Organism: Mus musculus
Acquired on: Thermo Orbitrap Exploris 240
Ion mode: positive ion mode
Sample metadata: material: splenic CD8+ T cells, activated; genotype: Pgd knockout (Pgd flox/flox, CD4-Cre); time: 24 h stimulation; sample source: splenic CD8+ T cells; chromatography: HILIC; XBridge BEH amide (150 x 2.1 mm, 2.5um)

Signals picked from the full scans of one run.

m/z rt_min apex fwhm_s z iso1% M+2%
202.078 8.09 5.7e5 11 - - -
151.096 8.09 5.4e5 8 - - -
132.102 8.09 3.6e5 21 - - -
324.184 8.09 8.4e4 68 1 14 -
419.062 8.12 1.4e5 18 1 16 -
362.089 8.12 1.2e5 16 1 8 -
180.138 8.12 9.5e4 11 - - -
353.100 8.12 6.3e4 16 - - -
127.098 8.12 4.8e4 12 - - -
435.036 8.12 4.0e4 18 - - -
353.097 8.12 3.6e4 9 - - -
146.980 8.14 3.3e5 11 - - -
122.081 8.14 1.8e5 39 - - -
186.221 8.14 1.4e5 21 1 10 -
121.966 8.14 1.3e5 28 - - -
348.177 8.14 1.1e5 26 - - -
294.173 8.14 7.3e4 42 - - -
210.196 8.14 7.1e4 21 - - -
395.195 8.14 6.3e4 25 - - -
413.054 8.14 6.2e4 20 1 19 -
310.168 8.14 5.3e4 55 - - -
146.117 8.14 5.3e4 20 - - -
123.964 8.14 4.7e4 20 - - -
173.128 8.14 4.7e4 14 - - -
207.159 8.14 4.5e4 21 - - -
195.128 8.14 3.5e4 87 - - -
163.133 8.16 2.2e5 65 1 8 -
305.163 8.16 2.1e5 13 1 10 -
339.133 8.16 1.6e5 11 1 9 -
379.070 8.16 1.2e5 19 1 17 -
184.181 8.16 1.1e5 114 - - -
212.149 8.16 1.0e5 18 - - -
185.165 8.16 7.2e4 16 - - -
135.101 8.16 6.4e4 17 - - -
506.278 8.16 4.9e4 31 - - -
304.166 8.16 4.6e4 13 - - -
143.118 8.16 3.9e4 12 - - -
159.149 8.16 3.9e4 22 - - -
490.286 8.16 3.5e4 13 - - -
122.096 8.18 3.6e5 119 - - -
397.080 8.18 3.0e5 21 1 18 4
446.259 8.18 6.8e4 14 - - -
359.124 8.18 6.1e4 15 - - -
731.179 8.18 5.4e4 14 - - -
168.123 8.18 5.1e4 19 - - -
180.102 8.18 3.4e4 21 - - -
157.133 8.19 4.2e5 35 - - -
133.086 8.19 2.5e5 39 - - -
160.043 8.19 2.0e5 12 - - -
381.111 8.19 1.4e5 11 1 16 -
402.233 8.19 1.3e5 12 - - -
452.221 8.19 6.4e4 8 1 23 -
749.190 8.19 5.8e4 10 1 39 -
281.048 8.19 4.4e4 12 - - -
191.164 8.19 3.9e4 26 - - -
190.107 8.19 3.4e4 7 - - -
352.215 8.19 3.3e4 53 - - -
771.172 8.19 3.0e4 13 1 39 -
309.127 8.21 2.9e5 12 1 14 5
391.072 8.21 2.3e5 12 - - -
358.207 8.21 2.2e5 10 1 14 -
727.208 8.21 1.3e5 10 1 40 -
705.226 8.21 8.8e4 10 1 40 -
190.143 8.21 7.1e4 57 - - -
267.077 8.21 7.0e4 8 - - -
367.180 8.21 5.8e4 9 1 25 -
373.062 8.21 4.6e4 19 - - -
245.095 8.23 3.0e5 9 1 8 -
314.181 8.23 2.4e5 9 1 11 -
319.223 8.23 1.1e5 6 1 16 -
449.337 8.23 6.2e4 29 - - -
227.658 8.23 5.3e4 10 - - -
258.074 8.24 4.8e5 9 1 8 6
303.148 8.24 4.5e5 11 1 11 4
461.211 8.24 2.7e5 6 1 19 -
353.131 8.24 1.3e5 15 1 19 -
335.119 8.24 1.1e5 16 1 18 -
335.093 8.24 9.3e4 16 1 20 -
594.209 8.24 8.4e4 8 1 25 -
557.206 8.24 7.5e4 9 1 30 -
297.154 8.24 6.8e4 10 - - -
358.091 8.24 5.8e4 20 - - -
202.107 8.24 5.5e4 8 - - -
335.089 8.24 5.1e4 16 1 36 -
319.136 8.24 3.6e4 14 - - -
353.139 8.24 3.3e4 14 - - -
518.195 8.24 3.1e4 6 - - -
189.074 8.26 2.8e5 25 - - -
253.128 8.26 1.5e5 12 1 10 -
270.154 8.26 1.0e5 11 - - -
616.191 8.26 3.8e4 9 - - -
202.078 8.28 6.5e5 14 - - -
424.191 8.28 3.3e4 13 - - -
355.207 8.28 3.2e4 14 - - -
275.110 8.30 8.5e4 14 - - -
298.186 8.30 4.2e4 11 - - -
244.154 8.30 4.1e4 18 - - -
139.123 8.31 4.6e5 24 - - -
357.088 8.31 3.6e5 21 - - -
140.002 8.31 2.8e5 8 - - -
240.180 8.31 2.3e5 23 1 6 -
284.207 8.31 7.6e4 117 - - -
264.081 8.31 4.9e4 21 - - -
311.181 8.33 1.2e5 15 1 11 -
335.116 8.33 9.2e4 16 - - -
243.053 8.33 6.0e4 15 - - -
227.079 8.37 8.8e4 12 - - -
166.082 8.37 7.3e4 21 - - -
166.082 8.37 6.9e4 11 - - -
231.084 8.37 5.3e4 14 - - -
166.080 8.37 3.9e4 13 - - -
267.155 8.39 5.2e4 11 - - -
209.101 8.39 3.7e4 15 - - -
131.049 8.41 1.9e5 20 1 6 -
287.021 8.41 1.9e5 18 1 9 43
249.061 8.41 1.3e5 16 1 11 -
392.077 8.41 3.7e4 25 - - -
436.122 8.41 3.5e4 14 1 25 -
210.050 8.43 3.4e5 8 1 6 -
282.027 8.43 2.4e5 17 1 10 32
163.968 8.43 2.3e5 35 - - -
149.060 8.43 1.6e5 19 1 8 -
397.111 8.43 6.3e4 13 1 23 -
226.024 8.43 4.6e4 25 - - -
181.979 8.43 4.0e4 17 - - -
165.965 8.45 1.1e5 36 - - -
175.985 8.45 6.6e4 14 - - -
167.964 8.45 6.3e4 40 - - -
200.996 8.46 1.1e5 30 - - -
274.106 8.46 6.1e4 36 - - -
205.048 8.46 3.5e4 34 - - -
208.990 8.49 4.6e4 30 - - -
250.042 8.51 6.9e4 16 - - -
175.001 8.51 4.3e4 31 - - -
316.014 8.51 3.8e4 16 - - -
199.001 8.53 3.4e5 29 - - -
181.029 8.53 1.9e5 29 - - -
158.117 8.53 4.9e4 24 - - -
204.995 8.55 1.5e5 27 - - -
206.992 8.55 7.2e4 31 - - -
220.069 8.55 4.8e4 21 - - -
198.043 8.55 3.1e4 23 - - -
209.092 8.62 3.9e4 33 - - -
184.045 8.64 4.3e4 34 - - -
200.023 8.66 1.6e5 31 1 6 -
363.126 8.66 6.1e4 12 1 17 -
253.176 8.68 4.1e5 106 1 9 -
709.197 8.68 1.1e5 28 1 41 -
267.968 8.68 9.7e4 21 - - -
358.095 8.68 5.1e4 20 - - -
192.024 8.68 4.9e4 9 - - -
269.966 8.70 8.7e4 21 - - -
158.012 8.70 7.5e4 72 - - -
142.035 8.70 4.5e4 20 - - -
176.066 8.72 3.0e5 11 1 7 -
329.142 8.72 8.8e4 9 1 11 -
216.058 8.72 8.7e4 11 - - -
230.070 8.72 4.3e4 16 1 27 -
285.178 8.74 7.8e4 8 1 11 -
327.090 8.76 5.6e4 4 - - -
227.660 8.76 4.0e4 15 - - -
305.108 8.76 3.8e4 4 - - -
302.146 8.78 8.7e4 13 - - -
152.032 8.80 4.4e5 3 - - -
132.106 8.80 1.4e5 4 - - -
266.075 8.80 5.4e4 14 - - -
317.111 8.80 3.2e4 13 - - -
133.107 8.80 3.2e4 4 - - -
244.093 8.81 9.5e4 9 - - -
171.076 8.81 3.7e4 15 - - -
432.099 8.83 1.7e5 14 - - -
304.060 8.83 8.7e4 18 - - -
339.127 8.83 3.6e4 13 - - -
253.037 8.85 4.6e5 54 1 7 42
561.141 8.85 1.1e5 12 - - -
490.152 8.85 4.3e4 15 - - -
261.144 8.86 3.2e5 10 1 12 -
410.117 8.86 2.4e5 9 1 20 -
168.006 8.86 1.1e5 12 - - -
297.048 8.86 9.6e4 10 1 12 -
188.103 8.86 6.7e4 12 - - -
133.099 8.86 6.5e4 43 - - -
235.050 8.86 5.2e4 44 - - -
792.289 8.86 4.8e4 7 1 34 -
557.176 8.86 3.2e4 10 - - -
411.104 8.86 3.1e4 30 - - -
797.245 8.88 6.6e5 8 1 35 10
152.032 8.88 6.5e5 11 1 5 -
130.050 8.88 4.7e5 9 1 5 -
813.219 8.88 2.8e5 8 1 34 14
259.092 8.88 1.8e5 8 1 11 -
539.159 8.88 9.8e4 9 1 20 -
146.081 8.88 7.7e4 11 - - -
428.134 8.88 3.3e4 11 - - -
174.014 8.90 5.5e5 9 - - -
212.149 8.90 7.3e4 56 - - -
187.071 8.90 3.2e4 11 - - -
245.124 8.91 1.1e5 14 1 9 -
319.030 8.91 7.4e4 19 - - -
227.658 8.91 5.3e4 20 - - -
180.077 8.91 3.5e4 14 - - -
669.205 8.93 1.2e5 30 1 36 -
583.123 8.93 1.1e5 16 1 23 -
177.112 8.93 5.6e4 55 - - -
734.148 8.93 4.4e4 14 - - -
168.063 8.93 3.5e4 14 - - -
470.055 8.93 3.4e4 16 - - -
454.081 8.95 2.1e5 20 1 16 -
627.087 8.95 1.0e5 24 1 25 -
189.988 8.95 1.0e5 26 - - -
476.063 8.95 8.2e4 27 - - -
605.106 8.95 5.8e4 18 - - -
643.061 8.95 3.8e4 18 - - -
238.093 8.95 3.1e4 17 - - -
202.078 8.96 5.7e5 15 - - -
144.982 8.96 3.5e5 78 1 4 -
341.012 8.96 8.1e4 27 - - -
122.081 8.96 6.5e4 45 - - -
178.122 8.96 5.5e4 23 - - -
325.038 8.98 3.1e5 31 1 11 -
294.227 8.98 7.5e4 12 1 15 -
235.913 8.98 3.7e4 30 - - -
279.159 8.98 3.7e4 124 - - -
391.284 9.02 2.0e5 124 - - -
152.128 9.02 3.5e4 55 - - -
348.176 9.03 6.5e4 53 - - -
267.059 9.05 1.0e5 16 1 10 -
262.038 9.05 4.2e4 41 - - -
420.332 9.07 3.9e4 124 - - -
434.151 9.07 3.1e4 21 - - -
157.133 9.09 3.1e5 21 1 6 -
283.126 9.09 1.4e5 38 - - -
210.196 9.09 4.8e4 6 - - -
182.165 9.09 4.4e4 4 - - -
183.149 9.09 3.6e4 14 - - -
135.101 9.14 4.6e4 56 - - -
158.154 9.16 2.1e5 12 - - -
449.337 9.16 6.6e4 62 - - -
250.941 9.16 5.3e4 50 - - -
234.170 9.16 4.9e4 10 - - -
132.098 9.17 1.5e5 16 - - -
132.096 9.17 6.6e4 4 - - -
324.158 9.17 4.9e4 40 - - -
478.115 9.17 3.0e4 24 - - -
327.090 9.19 9.2e4 34 - - -
305.108 9.19 6.6e4 30 - - -
372.015 9.21 3.2e4 36 - - -
346.306 9.21 3.1e4 39 - - -
395.195 9.23 5.5e4 41 - - -
392.287 9.23 5.2e4 125 - - -
132.108 9.23 3.4e4 24 - - -
422.195 9.25 8.9e4 42 - - -
239.001 9.25 5.8e4 40 - - -
281.048 9.25 3.7e4 38 - - -
132.099 9.28 1.6e5 28 1 9 -
202.078 9.30 5.7e5 11 - - -
132.097 9.30 4.7e4 6 - - -
132.108 9.30 3.6e4 12 - - -
393.250 9.30 3.6e4 184 - - -
154.084 9.32 3.1e5 28 1 7 -
319.116 9.32 6.8e4 27 1 18 38
263.196 9.32 5.1e4 20 - - -
346.092 9.32 4.1e4 24 - - -
303.135 9.32 3.4e4 21 - - -
326.217 9.32 3.3e4 48 - - -
176.066 9.34 4.7e5 22 1 6 -
248.043 9.34 3.7e5 56 1 7 37
324.110 9.34 2.1e5 26 1 12 46
285.178 9.34 1.9e5 22 1 12 -
170.058 9.34 7.1e4 30 - - -
227.659 9.34 5.9e4 16 - - -
351.158 9.34 5.3e4 56 - - -
280.121 9.34 4.5e4 27 - - -
455.205 9.34 3.6e4 23 - - -
338.254 9.36 9.5e4 9 1 18 -
382.163 9.36 3.1e4 17 - - -
294.227 9.38 2.0e5 9 1 16 -
329.142 9.38 7.4e4 22 - - -
168.123 9.38 3.3e4 59 - - -
158.118 9.39 5.2e5 9 - - -
192.102 9.39 4.9e4 19 - - -
192.040 9.39 3.4e4 28 - - -
252.939 9.41 5.1e4 50 - - -
138.992 9.41 3.3e4 36 - - -
202.078 9.43 5.4e5 9 - - -
244.079 9.43 6.7e4 24 - - -
216.058 9.43 5.1e4 28 - - -
175.058 9.45 7.4e4 23 - - -
180.038 9.45 4.5e4 37 - - -
134.117 9.47 3.7e5 39 - - -
162.009 9.49 1.4e5 45 - - -
164.007 9.49 6.3e4 47 - - -
347.099 9.49 4.6e4 21 - - -
157.083 9.49 4.0e4 47 - - -
158.154 9.52 6.3e5 9 1 9 -
181.033 9.52 5.4e5 40 - - -
216.171 9.52 1.7e5 18 1 10 -
267.968 9.52 1.4e5 40 - - -
185.165 9.52 4.7e4 40 - - -
160.097 9.52 4.4e4 21 - - -
194.022 9.54 3.0e5 15 1 4 3
128.953 9.54 7.4e4 18 - - -
269.966 9.56 1.3e5 38 - - -
130.086 9.56 3.2e4 49 - - -
323.065 9.58 3.8e4 35 - - -
133.032 9.60 6.6e5 24 1 3 -
172.040 9.60 1.6e5 28 - - -
270.993 9.60 5.8e4 38 - - -
265.999 9.60 5.3e4 33 - - -
234.014 9.60 3.0e4 16 - - -
345.046 9.62 7.3e4 20 1 11 -
156.042 9.69 4.1e4 20 - - -
176.135 9.71 5.0e4 9 - - -
195.995 9.71 4.2e4 24 - - -
227.659 9.71 3.3e4 31 - - -
140.068 9.73 2.4e5 23 1 3 -
176.134 9.73 3.1e4 14 - - -
176.143 9.75 5.6e4 8 - - -
174.014 9.79 4.7e5 8 - - -
325.038 9.79 3.1e5 31 1 10 -
251.196 9.81 9.2e4 20 1 12 -
643.061 9.81 3.1e4 23 1 25 -
217.105 9.83 4.4e5 86 - - -
627.087 9.83 8.1e4 22 1 26 -
605.105 9.83 4.3e4 19 1 20 -
152.032 9.85 4.0e5 7 - - -
476.062 9.85 7.3e4 27 - - -
176.135 9.86 6.4e4 12 - - -
454.080 9.88 1.9e5 22 1 18 -
157.974 9.88 1.2e5 46 - - -
470.055 9.88 3.5e4 19 1 22 -
144.102 9.90 2.3e5 23 - - -
178.086 9.90 1.7e5 25 1 7 11
341.012 9.90 9.0e4 30 - - -
176.144 9.90 6.4e4 23 - - -
354.077 9.92 1.8e5 21 1 12 -
583.123 9.92 5.6e4 17 1 29 -
159.970 9.92 4.1e4 30 - - -
202.078 9.94 5.5e5 26 - - -
152.032 9.94 4.4e5 5 - - -
163.968 9.94 2.1e5 55 1 4 -
165.051 9.94 1.0e5 27 - - -
196.918 9.94 8.8e4 45 - - -
189.987 9.94 7.8e4 29 - - -
177.136 9.94 6.2e4 22 - - -
237.944 9.94 5.9e4 53 - - -
175.001 9.94 5.4e4 52 - - -
307.026 9.94 5.3e4 30 - - -
332.095 9.94 4.7e4 10 - - -
208.990 9.94 4.2e4 55 - - -
120.090 9.96 8.4e4 24 1 7 -
277.105 9.96 8.0e4 80 1 11 -
432.099 9.96 6.9e4 15 1 16 -
298.205 9.96 6.4e4 106 - - -
233.078 9.96 4.0e4 68 - - -
235.165 9.96 4.0e4 18 - - -
140.002 9.97 4.7e5 37 1 3 -
319.030 9.97 7.7e4 21 1 12 -
321.131 9.97 4.2e4 64 - - -
256.939 9.97 3.7e4 42 - - -
385.254 9.97 3.3e4 80 - - -
797.244 10.01 4.4e5 9 1 31 9
259.092 10.01 2.7e5 8 1 9 -
813.218 10.01 1.8e5 9 1 37 13
130.050 10.03 5.6e5 7 1 2 -
168.006 10.03 1.6e5 13 - - -
164.070 10.03 5.3e4 21 - - -
391.101 10.03 5.2e4 20 1 17 -
461.125 10.03 4.7e4 17 1 24 -
477.102 10.03 4.4e4 18 - - -
228.018 10.03 4.3e4 18 - - -
204.063 10.05 9.8e4 16 - - -
413.083 10.05 5.5e4 20 1 12 -
147.044 10.07 3.4e4 24 - - -
241.989 10.07 3.1e4 11 - - -
198.025 10.10 6.5e5 8 - - -
126.022 10.12 3.0e5 4 - - -
528.123 10.15 3.4e4 23 - - -
199.001 10.17 3.5e5 57 - - -
169.986 10.17 1.4e5 6 - - -
219.026 10.19 1.1e5 22 - - -
299.028 10.19 7.6e4 9 - - -
321.010 10.19 5.1e4 9 - - -
136.076 10.22 3.0e5 42 - - -
245.124 10.22 1.4e5 11 1 5 -
200.996 10.22 1.2e5 60 - - -
226.045 10.22 6.6e4 21 - - -
279.038 10.22 4.6e4 28 - - -
182.067 10.22 3.1e4 18 - - -
204.995 10.24 1.7e5 39 - - -
341.228 10.24 1.5e5 86 - - -
267.968 10.24 7.3e4 15 - - -
130.097 10.24 7.0e4 12 - - -
157.017 10.24 6.8e4 19 - - -
206.991 10.24 6.7e4 55 1 6 -
158.996 10.24 5.4e4 44 - - -
140.002 10.27 5.2e5 17 - - -
124.024 10.27 7.4e4 36 - - -
269.966 10.27 6.5e4 15 - - -
206.057 10.30 7.4e4 15 - - -
